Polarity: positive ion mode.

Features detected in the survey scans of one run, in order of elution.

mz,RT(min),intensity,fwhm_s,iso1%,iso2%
368.002,1.09,8.1e0,5,-,-
487.058,1.09,4.1e0,4,-,-
205.956,1.10,2.9e1,3,-,-
185.010,1.10,2.2e1,4,-,-
275.998,1.10,2.1e1,5,-,-
495.032,1.10,1.8e1,3,-,-
130.969,1.10,1.1e1,4,-,-
157.014,1.11,2.2e1,10,-,-
133.058,1.11,7.1e0,5,-,-
105.109,1.11,7.1e0,5,-,-
356.144,1.11,6.1e0,5,-,-
115.044,1.12,1.8e1,10,-,-
363.008,1.13,2.4e1,4,-,-
297.087,1.14,6.1e0,5,-,-
217.954,1.14,6.1e0,4,-,-
185.012,1.16,9.0e0,4,-,-
113.034,1.17,6.1e0,6,-,-
325.137,1.17,3.0e0,4,-,-
365.125,1.18,1.1e1,3,-,-
116.070,1.18,8.9e0,5,-,-
101.029,1.18,6.0e0,5,-,-
112.968,1.19,5.1e0,3,-,-
494.041,1.19,4.1e0,5,-,-
130.965,1.20,2.0e1,6,-,-
128.955,1.20,1.9e1,4,-,-
514.131,1.20,1.2e1,5,-,-
127.039,1.20,1.0e1,5,-,-
113.029,1.20,5.1e0,4,-,-
465.975,1.20,3.0e0,5,-,-
382.096,1.21,2.1e1,5,-,-
158.963,1.22,2.8e1,8,-,-
117.939,1.22,6.1e0,3,-,-
106.055,1.23,4.1e0,5,-,-
472.956,1.23,2.0e0,6,-,-
102.053,1.23,8.1e0,4,-,-
229.983,1.23,5.1e0,3,-,-
138.064,1.24,1.1e1,4,-,-
152.062,1.26,3.6e1,4,-,-
275.992,1.26,1.8e1,5,-,-
259.962,1.26,1.0e1,7,-,-
130.098,1.26,5.9e0,5,-,-
193.926,1.27,5.3e0,3,-,-
129.018,1.28,9.8e0,4,-,-
346.966,1.29,5.1e0,3,-,-
136.062,1.30,2.9e1,4,-,-
157.012,1.30,2.5e1,4,-,-
115.046,1.30,2.2e1,5,-,-
101.025,1.30,1.6e1,4,-,-
279.031,1.30,1.4e1,3,-,-
145.981,1.30,1.3e1,4,-,-
172.063,1.31,7.1e0,3,-,-
175.119,1.31,6.1e0,4,-,-
127.043,1.33,1.3e1,5,-,-
113.972,1.34,1.8e1,5,-,-
259.971,1.34,1.9e1,6,-,-
323.090,1.34,6.1e0,4,-,-
643.175,1.35,1.1e1,6,-,-
130.053,1.35,1.1e1,4,-,-
167.005,1.35,3.0e0,2,-,-
125.025,1.36,7.9e0,7,-,-
145.941,1.36,7.1e0,4,-,-
405.976,1.36,7.1e0,7,-,-
130.968,1.37,2.0e1,15,-,-
189.042,1.37,1.4e1,4,-,-
229.163,1.37,8.1e0,4,-,-
143.961,1.38,1.4e1,5,-,-
307.034,1.38,1.4e1,4,-,-
159.961,1.38,7.1e0,5,-,-
360.000,1.38,4.1e0,7,-,-
305.982,1.39,7.6e0,4,-,-
344.987,1.39,4.1e0,3,-,-
158.965,1.40,3.5e1,10,-,-
104.110,1.40,2.5e1,4,-,-
467.979,1.40,9.3e0,4,-,-
101.019,1.40,8.3e0,6,-,-
414.937,1.40,4.1e0,3,-,-
255.974,1.40,3.0e0,5,-,-
401.960,1.40,1.6e1,4,-,-
185.958,1.40,6.1e0,7,-,-
433.971,1.41,1.6e1,3,-,-
465.991,1.41,1.2e1,4,-,-
104.054,1.42,3.1e1,5,-,-
277.032,1.42,1.9e1,6,-,-
113.028,1.43,1.5e1,5,-,-
179.059,1.43,4.9e0,5,-,-
271.977,1.44,8.1e0,4,-,-
223.060,1.44,6.1e0,4,-,-
193.926,1.44,3.0e0,4,-,-
163.940,1.44,3.0e0,4,-,-
118.086,1.45,9.1e0,4,-,-
202.958,1.45,9.8e0,6,-,-
110.010,1.45,3.0e0,5,-,-
104.107,1.46,1.8e1,5,-,-
452.990,1.47,2.5e1,4,-,-
227.023,1.48,3.8e1,3,-,-
187.025,1.48,1.4e1,2,-,-
145.050,1.48,6.1e0,3,-,-
222.066,1.49,3.9e1,4,-,-
123.011,1.49,1.5e1,4,-,-
397.048,1.49,5.1e0,4,-,-
215.020,1.50,3.8e1,4,-,-
189.128,1.50,3.0e1,4,-,-
175.026,1.50,2.9e1,4,-,-
140.005,1.50,2.3e1,5,-,-
130.055,1.50,2.2e1,6,-,-
106.049,1.50,7.1e0,4,-,-
187.110,1.51,2.5e1,3,-,-
263.960,1.51,2.5e1,5,-,-
335.942,1.51,2.2e1,5,-,-
116.081,1.51,5.1e0,8,-,-
348.076,1.52,2.2e1,8,-,-
155.974,1.53,5.1e0,4,-,-
203.053,1.53,4.1e0,6,-,-
130.014,1.53,4.1e0,5,-,-
261.064,1.54,1.7e1,3,-,-
104.113,1.54,1.1e1,4,-,-
130.968,1.55,2.3e1,7,-,-
102.094,1.55,5.1e0,4,-,-
101.024,1.55,4.1e0,5,-,-
381.090,1.56,1.1e1,4,-,-
128.955,1.56,1.8e1,5,-,-
166.077,1.56,1.4e1,4,-,-
115.964,1.56,4.1e0,4,-,-
153.044,1.57,1.5e1,4,-,-
112.955,1.58,6.1e0,5,-,-
101.045,1.58,3.0e0,4,-,-
170.087,1.60,1.8e1,3,-,-
120.071,1.60,8.1e0,4,-,-
211.969,1.61,1.5e1,4,-,-
152.070,1.61,7.1e0,4,-,-
182.969,1.61,6.3e0,3,-,-
160.115,1.61,6.1e0,3,-,-
158.012,1.62,8.1e0,5,-,-
186.955,1.62,7.4e0,4,-,-
102.085,1.62,4.1e0,4,-,-
228.967,1.63,3.6e1,5,-,-
348.085,1.64,8.1e0,2,-,-
148.060,1.65,6.1e0,2,-,-
293.136,1.66,3.0e0,4,-,-
246.148,1.67,1.1e1,5,-,-
201.959,1.67,8.1e0,4,-,-
193.933,1.67,4.1e0,4,-,-
115.969,1.67,3.0e0,5,-,-
189.036,1.68,4.1e0,4,-,-
159.958,1.69,6.1e0,3,-,-
130.972,1.70,1.9e1,7,-,-
143.965,1.72,1.5e1,4,-,-
304.016,1.72,4.1e0,4,-,-
139.013,1.73,6.1e0,4,-,-
113.032,1.73,3.0e0,2,-,-
128.957,1.73,2.6e1,10,-,-
186.965,1.73,1.1e1,3,-,-
107.951,1.73,7.7e0,4,-,-
349.964,1.73,6.1e0,6,-,-
117.938,1.74,8.1e0,7,-,-
514.136,1.76,1.6e1,8,-,-
172.072,1.76,5.1e0,6,-,-
116.066,1.76,3.0e0,4,-,-
128.953,1.78,3.1e1,3,-,-
104.110,1.78,7.1e0,7,-,-
131.065,1.78,3.0e0,6,-,-
208.958,1.78,3.0e0,3,-,-
135.948,1.78,6.1e0,5,-,-
115.041,1.78,5.1e0,4,-,-
106.050,1.79,2.0e0,5,-,-
643.172,1.81,3.6e1,3,-,-
515.119,1.81,7.1e0,4,-,-
156.968,1.81,5.1e0,5,-,-
337.102,1.82,1.0e1,3,-,-
102.131,1.83,4.4e0,2,-,-
114.976,1.84,1.0e1,5,-,-
115.038,1.84,7.5e0,4,-,-
112.968,1.84,8.1e0,4,-,-
158.014,1.84,5.5e0,5,-,-
143.969,1.85,7.5e0,3,-,-
306.091,1.85,5.0e0,5,-,-
156.083,1.85,2.0e0,3,-,-
229.158,1.87,3.6e1,7,-,-
666.067,1.87,2.9e1,5,-,-
669.069,1.87,6.1e0,4,-,-
152.055,1.88,2.5e1,3,-,-
298.577,1.89,3.6e1,3,-,-
215.978,1.89,1.7e1,4,-,-
276.063,1.89,9.5e0,3,-,-
451.043,1.89,2.0e0,5,-,-
347.048,1.89,1.5e1,5,-,-
362.169,1.89,7.1e0,5,-,-
328.659,1.89,5.1e0,3,-,-
115.962,1.90,9.1e0,8,-,-
241.157,1.92,2.7e1,5,-,-
114.056,1.92,4.1e0,3,-,-
170.050,1.93,3.8e1,2,-,-
142.055,1.93,1.7e1,3,-,-
297.091,1.94,5.1e0,4,-,-
101.972,1.94,2.0e0,5,-,-
114.975,1.99,1.2e1,6,-,-
270.111,2.00,3.3e1,4,-,-
130.973,2.00,3.4e1,9,-,-
649.230,2.00,1.7e1,3,-,-
148.060,2.00,7.1e0,4,-,-
102.015,2.00,2.0e0,4,-,-
165.059,2.01,8.1e0,4,-,-
236.965,2.01,2.0e0,5,-,-
230.166,2.02,6.1e0,5,-,-
202.949,2.02,5.1e0,4,-,-
122.028,2.02,3.0e0,4,-,-
186.957,2.03,1.6e1,7,-,-
405.191,2.03,2.0e0,6,-,-
288.202,2.04,1.0e1,4,-,-
112.012,2.05,2.0e0,5,-,-
102.011,2.06,3.0e0,3,-,-
111.990,2.07,3.0e0,6,-,-
201.964,2.08,2.0e0,5,-,-
145.945,2.09,9.1e0,3,-,-
110.026,2.09,2.0e0,4,-,-
261.154,2.10,2.1e1,3,-,-
143.959,2.10,1.4e1,6,-,-
221.105,2.10,1.4e1,3,-,-
126.958,2.10,3.0e0,4,-,-
140.963,2.10,3.0e0,6,-,-
117.941,2.11,9.4e0,10,-,-
129.023,2.11,2.0e0,7,-,-
130.970,2.11,3.3e1,6,-,-
111.021,2.11,1.1e1,7,-,-
185.981,2.11,2.0e0,2,-,-
102.097,2.12,5.1e0,3,-,-
111.980,2.12,4.5e0,6,-,-
391.294,2.13,4.1e0,5,-,-
205.060,2.14,2.0e0,4,-,-
158.004,2.16,1.0e1,7,-,-
139.029,2.16,3.0e0,6,-,-
187.962,2.17,2.0e0,5,-,-
128.953,2.18,3.0e1,3,-,-
115.965,2.18,5.1e0,7,-,-
143.965,2.20,7.1e0,8,-,-
185.983,2.20,5.1e0,4,-,-
112.963,2.22,5.1e0,3,-,-
490.256,2.22,2.0e0,5,-,-
111.985,2.24,5.2e0,4,-,-
120.085,2.26,4.1e0,5,-,-
140.057,2.30,1.1e1,3,-,-
112.018,2.31,7.1e0,2,-,-
262.894,2.31,2.0e0,4,-,-
120.027,2.34,2.0e0,3,-,-
179.049,2.36,2.0e1,5,-,-
132.103,2.36,6.1e0,7,-,-
169.978,2.36,4.1e0,4,-,-
166.096,2.37,8.8e0,8,-,-
100.513,2.37,6.1e0,5,-,-
102.090,2.37,5.2e0,6,-,-
110.024,2.37,5.1e0,7,-,-
145.928,2.38,1.4e1,3,-,-
120.078,2.38,5.1e0,4,-,-
201.959,2.38,2.0e0,4,-,-
130.970,2.39,3.7e1,11,-,-
114.971,2.39,1.4e1,9,-,-
106.997,2.39,2.0e0,4,-,-
143.964,2.41,6.1e0,6,-,-
117.942,2.42,1.0e1,4,-,-
328.197,2.43,1.8e1,2,-,-
112.972,2.44,4.9e0,3,-,-
186.960,2.44,1.9e1,13,-,-
102.016,2.44,6.1e0,4,-,-
130.005,2.44,5.1e0,5,-,-
143.036,2.44,3.3e0,4,-,-
158.005,2.45,1.3e1,9,-,-
120.083,2.45,5.1e0,4,-,-
139.993,2.45,3.0e0,3,-,-
148.055,2.45,3.0e0,4,-,-
110.025,2.47,8.1e0,4,-,-
234.081,2.47,5.1e0,2,-,-
100.508,2.48,5.1e0,4,-,-
117.935,2.48,5.0e0,4,-,-
114.973,2.49,1.0e1,4,-,-
288.196,2.49,7.3e0,3,-,-
434.167,2.49,1.9e1,3,-,-
145.932,2.49,1.0e1,3,-,-
348.190,2.49,5.1e0,4,-,-
143.962,2.50,7.1e0,6,-,-
338.089,2.50,7.1e0,4,-,-
168.089,2.54,1.3e1,4,-,-
130.053,2.54,4.1e0,4,-,-
120.868,2.55,5.1e0,3,-,-
103.058,2.55,4.0e1,2,-,-
106.989,2.55,3.0e0,4,-,-
108.053,2.56,3.5e0,2,-,-
156.974,2.57,6.1e0,3,-,-
141.963,2.58,3.8e1,6,-,-
173.127,2.60,4.1e0,7,-,-
116.977,2.60,3.0e0,3,-,-
110.018,2.62,9.1e0,4,-,-
143.961,2.62,7.1e0,5,-,-
139.958,2.62,3.0e0,4,-,-
114.972,2.63,1.3e1,3,-,-
200.136,2.64,4.1e0,6,-,-
424.172,2.64,3.0e0,2,-,-
158.004,2.65,1.6e1,6,-,-
137.026,2.65,9.5e0,4,-,-
111.517,2.65,4.1e0,4,-,-
132.102,2.66,7.1e0,5,-,-
112.022,2.66,5.1e0,6,-,-
116.073,2.66,4.1e0,6,-,-
129.969,2.66,3.0e0,6,-,-
114.966,2.69,1.2e1,2,-,-
143.969,2.70,7.1e0,5,-,-
202.114,2.71,1.9e1,3,-,-
325.114,2.71,1.0e1,3,-,-
117.939,2.71,7.1e0,6,-,-
102.087,2.71,5.1e0,4,-,-
422.170,2.71,2.6e1,4,-,-
102.019,2.73,8.1e0,4,-,-
173.136,2.74,1.3e1,4,-,-
145.932,2.74,1.0e1,8,-,-
112.015,2.74,1.0e1,3,-,-
111.982,2.76,5.1e0,4,-,-
115.971,2.77,7.1e0,4,-,-
102.097,2.78,4.1e0,5,-,-
319.155,2.78,3.0e0,3,-,-
508.210,2.78,2.0e0,4,-,-
158.084,2.79,9.2e0,5,-,-
186.962,2.80,2.3e1,6,-,-
433.213,2.81,4.1e0,4,-,-
128.957,2.84,3.3e1,8,-,-
111.023,2.84,2.2e1,17,-,-
132.107,2.85,9.1e0,4,-,-
126.958,2.86,4.1e0,7,-,-
128.952,2.87,2.7e1,6,-,-
156.969,2.90,8.1e0,3,-,-
361.210,2.90,6.1e0,4,-,-
100.511,2.90,6.1e0,4,-,-
231.168,2.91,1.2e1,4,-,-
112.513,2.91,2.0e0,3,-,-
130.055,2.92,4.1e0,3,-,-
186.961,2.93,2.8e1,22,-,-
112.022,2.93,8.1e0,4,-,-
462.233,2.94,4.1e0,4,-,-
112.963,2.98,1.2e1,6,-,-
185.164,2.98,5.1e0,3,-,-
128.953,3.02,2.8e1,5,-,-
158.008,3.03,1.7e1,10,-,-
159.973,3.03,6.6e0,6,-,-
111.024,3.04,1.9e1,3,-,-
115.968,3.04,6.8e0,7,-,-
100.507,3.04,5.1e0,6,-,-
502.131,3.05,2.0e1,3,-,-
116.977,3.05,5.1e0,4,-,-
139.024,3.06,6.1e0,7,-,-
140.961,3.08,3.5e0,5,-,-
231.177,3.09,2.8e1,3,-,-
253.125,3.09,2.4e1,4,-,-
102.019,3.09,7.1e0,6,-,-
236.949,3.09,5.1e0,5,-,-
110.019,3.10,7.1e0,3,-,-
102.099,3.10,5.1e0,2,-,-
127.978,3.10,2.0e0,4,-,-
169.986,3.10,7.1e0,3,-,-
157.084,3.11,1.0e1,4,-,-
141.961,3.12,3.8e1,12,-,-
415.247,3.12,3.0e0,3,-,-
229.157,3.13,3.5e1,5,-,-
111.022,3.13,2.3e1,11,-,-
184.975,3.13,7.1e0,3,-,-
149.952,3.15,6.1e0,5,-,-
309.161,3.15,4.1e0,4,-,-
116.069,3.15,5.1e0,5,-,-
231.165,3.16,2.0e0,5,-,-
472.043,3.18,2.0e0,4,-,-
102.089,3.19,4.1e0,4,-,-
158.005,3.20,1.4e1,5,-,-
191.090,3.20,4.1e0,3,-,-
112.021,3.21,1.1e1,3,-,-
139.023,3.21,8.7e0,2,-,-
140.050,3.21,1.0e1,3,-,-
117.936,3.21,4.1e0,7,-,-
353.098,3.22,1.4e1,3,-,-
308.174,3.22,8.1e0,4,-,-
141.960,3.25,3.1e1,3,-,-
115.078,3.25,8.4e0,3,-,-
599.154,3.26,6.1e0,6,-,-
171.155,3.26,3.0e0,4,-,-
145.938,3.28,1.2e1,3,-,-
208.941,3.28,7.1e0,5,-,-
127.041,3.28,3.0e0,6,-,-
163.941,3.28,2.0e0,4,-,-
158.002,3.29,2.2e1,6,-,-
360.223,3.29,1.0e1,4,-,-
359.231,3.30,3.5e1,3,-,-
420.150,3.30,1.6e1,4,-,-
303.133,3.30,3.0e0,5,-,-
115.971,3.32,1.4e1,7,-,-
227.166,3.33,4.1e0,4,-,-
110.018,3.34,9.1e0,10,-,-
232.176,3.35,1.7e1,3,-,-
265.162,3.35,1.6e1,3,-,-
209.156,3.35,8.5e0,3,-,-
303.889,3.35,7.1e0,3,-,-
582.148,3.36,8.0e0,4,-,-
102.091,3.36,7.1e0,6,-,-
113.025,3.36,3.0e0,3,-,-
186.961,3.37,3.3e1,6,-,-
